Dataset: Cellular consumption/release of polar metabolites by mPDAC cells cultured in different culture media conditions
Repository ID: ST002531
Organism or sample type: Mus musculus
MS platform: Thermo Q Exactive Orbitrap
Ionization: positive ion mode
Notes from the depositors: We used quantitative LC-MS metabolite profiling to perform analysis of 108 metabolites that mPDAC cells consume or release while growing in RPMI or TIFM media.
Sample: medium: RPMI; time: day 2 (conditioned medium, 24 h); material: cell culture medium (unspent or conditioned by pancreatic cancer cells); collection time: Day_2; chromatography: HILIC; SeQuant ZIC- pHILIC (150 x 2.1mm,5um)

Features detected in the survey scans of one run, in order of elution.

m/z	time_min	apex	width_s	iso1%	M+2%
98.793	9.78	1.9e5	7	-	-
92.482	9.78	1.8e5	9	-	-
151.048	9.80	5.9e5	7	-	-
152.033	9.80	5.6e5	16	-	-
132.102	9.80	3.2e5	7	-	-
150.225	9.80	2.8e5	14	-	-
93.455	9.80	2.2e5	13	-	-
469.811	9.82	4.5e5	18	-	-
216.328	9.82	4.5e5	21	-	-
340.957	9.82	3.9e5	7	-	-
130.072	9.82	3.8e5	18	-	-
152.105	9.82	3.5e5	14	-	-
75.032	9.82	3.5e5	15	-	-
286.152	9.82	3.4e5	15	-	-
168.776	9.82	3.4e5	20	-	-
152.945	9.82	3.2e5	19	-	-
80.151	9.82	3.0e5	13	-	-
79.115	9.82	2.4e5	18	-	-
261.010	9.82	2.3e5	9	-	-
753.796	9.84	5.2e5	11	-	-
159.474	9.84	5.2e5	12	-	-
586.853	9.84	5.0e5	7	-	-
350.413	9.84	4.1e5	18	-	-
128.710	9.84	4.0e5	18	-	-
260.984	9.84	3.7e5	7	-	-
85.189	9.84	3.7e5	15	-	-
102.889	9.84	3.7e5	13	-	-
97.533	9.84	3.6e5	14	-	-
176.483	9.84	3.5e5	16	-	-
98.804	9.84	3.3e5	11	-	-
98.796	9.84	3.3e5	8	-	-
125.920	9.84	3.3e5	15	-	-
136.105	9.84	3.3e5	18	-	-
89.217	9.84	3.3e5	18	-	-
320.608	9.84	3.2e5	19	-	-
341.048	9.84	3.1e5	22	-	-
221.040	9.84	3.1e5	18	-	-
85.261	9.84	3.0e5	12	-	-
104.427	9.84	2.9e5	18	-	-
71.804	9.84	2.7e5	16	-	-
